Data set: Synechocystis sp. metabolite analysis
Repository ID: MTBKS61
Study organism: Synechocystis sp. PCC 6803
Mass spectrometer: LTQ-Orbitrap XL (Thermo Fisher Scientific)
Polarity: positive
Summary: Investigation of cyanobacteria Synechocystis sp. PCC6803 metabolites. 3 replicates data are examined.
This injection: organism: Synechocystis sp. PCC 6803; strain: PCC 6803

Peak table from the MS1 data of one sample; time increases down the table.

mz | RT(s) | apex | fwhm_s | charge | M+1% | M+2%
276.1189 | 942 | 4.1e5 | 21 | 1 | 9 | -
368.8921 | 942 | 3.8e5 | 53 | - | - | -
1126.6874 | 942 | 3.1e5 | 140 | - | - | -
415.0821 | 946 | 3.6e5 | 70 | - | - | -
832.3966 | 949 | 2.7e5 | 104 | 2 | 98 | -
1124.6810 | 959 | 3.5e6 | 142 | 1 | 36 | -
393.1001 | 966 | 1.0e6 | 105 | 1 | 15 | 2
249.1080 | 969 | 1.1e6 | 20 | 1 | 12 | -
821.4056 | 969 | 7.0e5 | 140 | 2 | 92 | -
191.0403 | 979 | 4.0e5 | 20 | - | - | -
150.0137 | 986 | 6.6e5 | 20 | - | - | -
164.0553 | 996 | 2.7e5 | 19 | - | - | -
604.1109 | 1008 | 8.3e5 | 31 | 1 | 20 | -
626.0927 | 1008 | 3.9e5 | 29 | 1 | 21 | -
263.0873 | 1008 | 2.8e5 | 35 | 1 | 10 | -
598.1028 | 1012 | 1.1e6 | 38 | 1 | 21 | 7
208.0465 | 1012 | 8.7e5 | 19 | 1 | 7 | -
324.0453 | 1012 | 4.0e5 | 32 | 1 | 7 | -
620.0847 | 1012 | 3.1e5 | 29 | 1 | 22 | 7
560.1469 | 1015 | 1.0e7 | 47 | 1 | 22 | 4
582.1288 | 1015 | 4.1e6 | 41 | 1 | 22 | 4
577.1735 | 1015 | 1.2e6 | 34 | 1 | 22 | 3
1119.2873 | 1015 | 5.1e5 | 31 | 1 | 45 | 15
524.1259 | 1015 | 3.4e5 | 44 | 1 | 21 | -
176.1025 | 1018 | 1.4e6 | 12 | - | - | -
159.0761 | 1018 | 3.2e5 | 12 | - | - | -
177.0870 | 1021 | 2.7e5 | 22 | - | - | -
176.1029 | 1027 | 2.3e7 | 9 | 1 | 0 | 1
198.0849 | 1030 | 3.2e6 | 16 | 1 | 6 | -
735.2427 | 1030 | 1.5e6 | 19 | 1 | 28 | 7
220.0668 | 1030 | 7.1e5 | 22 | 1 | 6 | -
159.0764 | 1033 | 5.1e6 | 19 | 1 | 7 | -
177.1063 | 1033 | 2.0e6 | 19 | 1 | 2 | -
351.1985 | 1033 | 6.0e5 | 15 | 1 | 11 | -
214.0588 | 1033 | 5.4e5 | 22 | 1 | 4 | 5
177.1001 | 1033 | 3.0e5 | 19 | - | - | -
176.1062 | 1036 | 2.8e5 | 22 | - | - | -
159.0764 | 1040 | 2.7e6 | 9 | 1 | 13 | -
235.0924 | 1040 | 9.8e5 | 19 | 1 | 8 | -
530.2079 | 1040 | 5.4e5 | 14 | 1 | 19 | -
